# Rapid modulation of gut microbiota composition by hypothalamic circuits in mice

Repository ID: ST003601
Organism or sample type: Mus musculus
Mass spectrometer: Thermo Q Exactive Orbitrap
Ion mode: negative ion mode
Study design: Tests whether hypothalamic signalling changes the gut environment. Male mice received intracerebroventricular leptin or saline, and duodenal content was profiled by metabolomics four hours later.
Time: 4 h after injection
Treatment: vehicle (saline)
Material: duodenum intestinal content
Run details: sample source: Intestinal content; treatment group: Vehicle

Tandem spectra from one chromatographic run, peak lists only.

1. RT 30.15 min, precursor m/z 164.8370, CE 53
(61.9881,39)
(124.9079,18)
(150.0684,23)
(164.8375,100)

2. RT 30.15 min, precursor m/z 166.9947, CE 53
(57.2546,12)
(58.2664,13)
(62.9306,11)
(68.9958,100)
(70.2122,12)
(75.4745,12)
(80.2288,13)
(91.9928,28)
(141.3174,14)

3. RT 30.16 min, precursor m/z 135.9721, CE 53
(61.9489,6)
(61.9883,100)
(66.0761,5)
(91.9892,7)
(91.9941,6)
(135.9726,21)

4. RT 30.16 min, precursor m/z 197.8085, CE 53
(57.9238,21)
(61.9884,100)
(68.9960,51)
(70.9449,22)
(91.9915,31)
(162.8408,92)
(182.8552,21)
(197.8087,28)

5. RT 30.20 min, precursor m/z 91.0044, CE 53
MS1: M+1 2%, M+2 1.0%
(51.5388,83)
(54.6724,73)
(59.1011,79)
(59.7251,100)
(69.2020,80)
(69.2909,90)
(72.8900,92)
(81.7069,88)
(81.7125,83)
(87.7895,84)

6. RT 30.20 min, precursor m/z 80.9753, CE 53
(50.5001,88)
(63.2079,100)

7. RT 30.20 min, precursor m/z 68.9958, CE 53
(55.9761,100)
(58.0095,99)
(60.4677,97)

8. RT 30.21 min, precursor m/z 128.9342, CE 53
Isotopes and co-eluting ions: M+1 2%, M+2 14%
(61.3724,10)
(67.5825,8)
(74.6049,11)
(79.7980,11)
(84.9438,100)
(87.9765,10)
(91.9916,12)
(97.6659,12)

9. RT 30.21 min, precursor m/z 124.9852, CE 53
(56.9147,3)
(59.9505,3)
(61.9883,100)
(91.9916,9)
(96.9613,11)

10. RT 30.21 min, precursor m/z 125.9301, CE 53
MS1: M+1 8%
(50.9960,23)
(56.8909,23)
(65.9986,38)
(77.9790,24)
(91.9921,29)
(125.9302,100)

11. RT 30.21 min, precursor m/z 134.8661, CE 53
(65.0147,28)
(92.0264,45)
(134.8668,100)

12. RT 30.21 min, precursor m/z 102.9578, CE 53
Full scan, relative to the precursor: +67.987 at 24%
(50.8182,57)
(58.6009,53)
(61.9883,100)
(64.7009,70)
(64.7408,63)
(71.4992,69)
(77.7583,55)
(91.9915,79)
(96.4988,69)

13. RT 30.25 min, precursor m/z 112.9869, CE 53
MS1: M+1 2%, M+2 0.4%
(68.9959,100)
(112.9870,4)

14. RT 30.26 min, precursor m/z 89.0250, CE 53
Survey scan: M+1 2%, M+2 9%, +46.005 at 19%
(53.2184,5)
(54.5715,5)
(57.4626,6)
(67.4510,5)
(74.8790,5)
(80.7257,6)
(89.0251,100)

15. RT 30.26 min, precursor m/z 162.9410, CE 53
(61.9883,100)
(91.9928,4)
(118.9944,5)

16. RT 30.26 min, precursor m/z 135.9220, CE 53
(59.9690,5)
(61.9883,100)
(91.9900,10)

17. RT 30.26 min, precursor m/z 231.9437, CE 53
(61.9883,100)
(63.9796,6)
(69.9560,6)
(91.9913,16)
(99.9270,20)
(133.0074,7)
(182.0408,7)

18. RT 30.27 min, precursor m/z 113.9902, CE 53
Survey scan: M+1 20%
(54.0145,29)
(68.9961,100)
(69.9995,70)
(91.9713,31)
(91.9918,68)

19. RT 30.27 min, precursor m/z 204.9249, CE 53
(55.0537,7)
(61.9883,100)
(79.9580,11)
(91.9911,14)
(125.8479,9)
(176.1835,8)

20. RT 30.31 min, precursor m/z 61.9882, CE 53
(61.9883,100)

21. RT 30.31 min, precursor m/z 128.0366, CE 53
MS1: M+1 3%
(50.0664,16)
(54.0093,17)
(88.9274,18)
(128.0368,100)

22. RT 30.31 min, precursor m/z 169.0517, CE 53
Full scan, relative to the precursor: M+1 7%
(59.9017,37)
(70.9014,42)
(83.0143,100)
(91.9877,55)
(91.9930,69)
(169.0518,82)

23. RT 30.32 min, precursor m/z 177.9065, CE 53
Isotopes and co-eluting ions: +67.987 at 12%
(50.2758,9)
(56.2622,11)
(56.5323,12)
(61.6137,11)
(61.9883,100)
(89.3865,12)
(91.9929,18)
(92.9292,13)
(106.3571,14)
(115.3946,12)

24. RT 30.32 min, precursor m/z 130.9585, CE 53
(51.8955,64)
(62.8695,79)
(66.3531,100)
(67.4097,81)
(70.2389,83)
(86.9411,83)
(95.3570,71)
(111.0439,88)
(121.2024,76)

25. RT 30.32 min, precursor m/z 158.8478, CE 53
(80.6633,41)
(91.9893,100)
(108.7530,43)
(121.9219,43)
(158.8480,76)

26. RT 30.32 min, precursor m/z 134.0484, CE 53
(73.7553,46)
(91.9940,59)
(92.0265,95)
(101.8083,55)
(134.0487,100)

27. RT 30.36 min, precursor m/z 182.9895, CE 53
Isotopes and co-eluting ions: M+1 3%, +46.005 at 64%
(68.9958,100)
(112.9871,26)

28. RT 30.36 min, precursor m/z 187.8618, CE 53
(61.9883,100)
(91.9908,8)
(114.1109,4)
(141.8693,57)
(159.8800,31)
(187.8619,5)

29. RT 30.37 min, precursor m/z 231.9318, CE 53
(59.0489,6)
(61.9883,100)
(67.0606,7)
(74.9319,6)
(77.0609,7)
(99.9268,17)
(109.1179,8)
(119.8520,7)

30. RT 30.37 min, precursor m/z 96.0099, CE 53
(50.0034,55)
(68.0143,100)
(91.9895,21)
(91.9947,18)
(96.0101,22)

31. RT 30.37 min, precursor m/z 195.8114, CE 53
(56.0075,19)
(59.9590,20)
(61.0781,19)
(61.9883,38)
(79.9956,28)
(160.8438,100)

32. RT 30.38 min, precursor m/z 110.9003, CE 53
(69.6594,79)
(70.0399,67)
(74.4314,100)
(90.0784,74)
(97.9695,74)

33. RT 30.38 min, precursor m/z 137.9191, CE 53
(61.9885,100)
(84.8987,12)
(90.9682,11)
(91.9934,16)

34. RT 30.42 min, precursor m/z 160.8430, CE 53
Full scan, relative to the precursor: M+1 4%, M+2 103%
(50.4305,4)
(54.5464,4)
(60.4805,5)
(65.9984,5)
(96.5860,5)
(107.6600,4)
(122.6314,5)
(122.6674,5)
(160.8432,100)

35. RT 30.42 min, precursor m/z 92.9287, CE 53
(65.0145,76)
(65.9987,25)
(92.9288,100)

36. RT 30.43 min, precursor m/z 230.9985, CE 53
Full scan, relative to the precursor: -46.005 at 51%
(68.9959,100)
(101.8725,14)
(114.9913,16)
(131.1556,14)
(182.0105,14)
(227.9231,14)

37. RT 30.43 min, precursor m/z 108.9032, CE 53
(55.6549,80)
(55.7598,79)
(75.4645,91)
(91.9556,83)
(96.1384,79)
(99.4176,87)
(99.8389,100)
(101.0475,86)

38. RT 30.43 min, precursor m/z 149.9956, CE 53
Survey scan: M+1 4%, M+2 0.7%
(60.2433,64)
(86.6629,61)
(91.9916,100)
(92.9293,67)
(108.0220,78)
(137.6257,71)

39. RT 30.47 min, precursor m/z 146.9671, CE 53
(61.9884,100)

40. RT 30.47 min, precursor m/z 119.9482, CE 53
(61.9883,100)

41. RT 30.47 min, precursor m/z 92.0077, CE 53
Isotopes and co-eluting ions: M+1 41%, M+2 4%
(52.4882,82)
(73.3768,100)
(79.3793,87)
(80.7891,76)

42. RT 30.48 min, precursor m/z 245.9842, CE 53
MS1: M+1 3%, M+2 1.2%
(61.9884,100)

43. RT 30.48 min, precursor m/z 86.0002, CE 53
(54.1302,3)
(56.7201,3)
(86.0002,100)

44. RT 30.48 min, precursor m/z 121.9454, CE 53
(61.9883,100)
(91.9891,3)

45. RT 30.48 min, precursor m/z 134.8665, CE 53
(65.0145,12)
(92.0263,34)
(134.8667,100)

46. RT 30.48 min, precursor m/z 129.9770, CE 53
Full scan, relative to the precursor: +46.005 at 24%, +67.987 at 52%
(58.1490,9)
(61.9884,100)
(81.7320,11)
(85.9327,10)
(91.9902,16)
(111.4649,11)
(113.6708,11)
(119.7448,10)

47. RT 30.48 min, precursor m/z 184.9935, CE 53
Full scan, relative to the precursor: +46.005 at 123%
(68.9959,100)
(91.9919,29)
(146.8378,20)
(148.0021,16)

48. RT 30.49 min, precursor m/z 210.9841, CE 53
(53.0153,41)
(68.9960,53)
(91.9910,100)
(150.1580,57)

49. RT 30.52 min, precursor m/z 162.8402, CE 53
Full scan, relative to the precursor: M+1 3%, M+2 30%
(61.9883,100)
(91.8684,3)
(91.9921,5)
(118.9936,3)
(162.8404,56)

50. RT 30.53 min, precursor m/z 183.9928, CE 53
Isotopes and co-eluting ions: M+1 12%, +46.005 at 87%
(68.9958,100)
(69.9992,46)
(91.9909,5)
(112.9872,12)
(113.9903,19)

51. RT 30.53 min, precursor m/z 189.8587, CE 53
(61.9883,100)
(66.9820,6)
(120.9843,8)
(143.8666,60)
(161.8772,23)
